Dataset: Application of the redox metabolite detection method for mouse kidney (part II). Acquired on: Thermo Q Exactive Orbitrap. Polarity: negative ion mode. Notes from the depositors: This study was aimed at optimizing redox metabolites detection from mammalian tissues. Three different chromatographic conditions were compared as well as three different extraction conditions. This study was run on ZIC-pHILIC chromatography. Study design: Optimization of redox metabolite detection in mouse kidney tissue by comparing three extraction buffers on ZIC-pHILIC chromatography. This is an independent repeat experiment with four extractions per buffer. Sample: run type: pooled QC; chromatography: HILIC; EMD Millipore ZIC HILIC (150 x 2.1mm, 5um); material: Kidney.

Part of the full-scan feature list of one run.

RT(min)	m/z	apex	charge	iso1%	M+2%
4.60	200.010	5.7e4	-	-	-
4.60	169.123	5.6e4	-	-	-
4.60	234.158	5.3e4	-	-	-
4.60	367.358	5.2e4	-	-	-
4.60	518.947	5.1e4	-	-	-
4.60	400.949	4.7e4	-	-	-
4.62	145.051	4.7e5	-	-	-
4.62	85.029	2.3e5	-	-	-
4.62	425.989	2.2e5	-	-	-
4.62	217.020	1.3e5	-	-	-
4.62	257.995	9.5e4	-	-	-
4.62	145.123	9.1e4	-	-	-
4.62	763.566	8.0e4	-	-	-
4.62	163.113	6.9e4	-	-	-
4.62	159.066	6.6e4	-	-	-
4.62	410.150	6.6e4	-	-	-
4.62	852.581	6.4e4	-	-	-
4.62	269.039	6.3e4	-	-	-
4.62	231.012	6.3e4	-	-	-
4.62	211.134	6.1e4	-	-	-
4.62	292.192	5.8e4	-	-	-
4.62	276.982	5.7e4	-	-	-
4.62	371.066	5.4e4	-	-	-
4.65	87.045	3.0e5	-	-	-
4.65	196.984	1.9e5	-	-	-
4.65	277.009	1.9e5	1	13	-
4.65	364.999	1.6e5	-	-	-
4.65	132.929	1.2e5	-	-	-
4.65	198.954	1.1e5	-	-	-
4.65	169.087	8.4e4	-	-	-
4.65	206.950	7.0e4	-	-	-
4.65	99.045	5.6e4	-	-	-
4.65	499.971	5.4e4	-	-	-
4.65	294.135	5.4e4	-	-	-
4.65	74.991	5.2e4	-	-	-
4.65	309.174	5.0e4	-	-	-
4.65	254.698	4.9e4	-	-	-
4.67	266.151	4.8e4	-	-	-
4.67	257.996	8.6e4	-	-	-
4.67	94.984	8.5e4	-	-	-
4.67	146.025	6.2e4	-	-	-
4.67	114.020	5.8e4	-	-	-
4.67	88.988	4.8e4	-	-	-
4.70	119.050	8.7e4	-	-	-
4.70	131.035	8.7e4	-	-	-
4.70	249.171	5.2e4	-	-	-
4.70	162.960	4.6e4	-	-	-
4.72	223.134	5.6e4	-	-	-
4.72	96.977	3.6e5	-	-	-
4.72	72.993	8.3e4	-	-	-
4.72	340.204	6.5e4	-	-	-
4.72	184.968	5.8e4	-	-	-
4.72	193.123	5.3e4	-	-	-
4.75	112.052	2.8e5	-	-	-
4.75	105.936	2.8e5	-	-	-
4.75	103.999	2.7e5	-	-	-
4.75	182.989	9.4e4	-	-	-
4.75	240.871	6.4e4	-	-	-
4.75	213.143	6.1e4	-	-	-
4.75	239.202	5.5e4	-	-	-
4.75	100.961	5.4e4	-	-	-
4.75	111.045	5.1e4	-	-	-
4.75	239.129	4.9e4	-	-	-
4.77	607.063	7.4e4	1	40	-
4.77	299.034	2.0e5	1	17	-
4.77	107.934	1.7e5	-	-	-
4.77	185.155	1.0e5	-	-	-
4.77	227.071	9.7e4	-	-	-
4.77	178.018	8.9e4	-	-	-
4.77	166.957	8.2e4	-	-	-
4.77	205.987	7.1e4	-	-	-
4.77	230.981	6.7e4	-	-	-
4.77	127.076	6.5e4	-	-	-
4.77	155.071	6.3e4	-	-	-
4.77	186.041	6.1e4	-	-	-
4.77	275.972	5.4e4	-	-	-
4.80	115.004	1.1e5	-	-	-
4.80	196.029	8.3e4	-	-	-
4.80	157.051	7.2e4	-	-	-
4.80	202.036	6.9e4	-	-	-
4.82	413.084	2.0e5	-	-	-
4.82	98.025	8.6e4	-	-	-
4.82	125.900	7.1e4	-	-	-
4.82	170.028	5.6e4	-	-	-
4.82	137.967	5.1e4	-	-	-
4.85	158.127	1.3e5	-	-	-
4.85	185.082	8.2e4	-	-	-
4.85	163.113	7.2e4	-	-	-
4.85	107.050	5.3e4	-	-	-
4.85	321.011	4.6e4	-	-	-
4.87	274.000	5.3e5	-	-	-
4.87	184.961	5.3e5	-	-	-
4.87	138.020	5.2e5	-	-	-
4.87	124.994	5.1e5	-	-	-
4.87	98.743	4.1e5	-	-	-
4.87	335.017	4.1e5	1	12	-
4.87	812.922	4.0e5	-	-	-
4.87	230.981	3.9e5	-	-	-
4.87	277.975	3.1e5	-	-	-
4.87	380.987	3.0e5	-	-	-
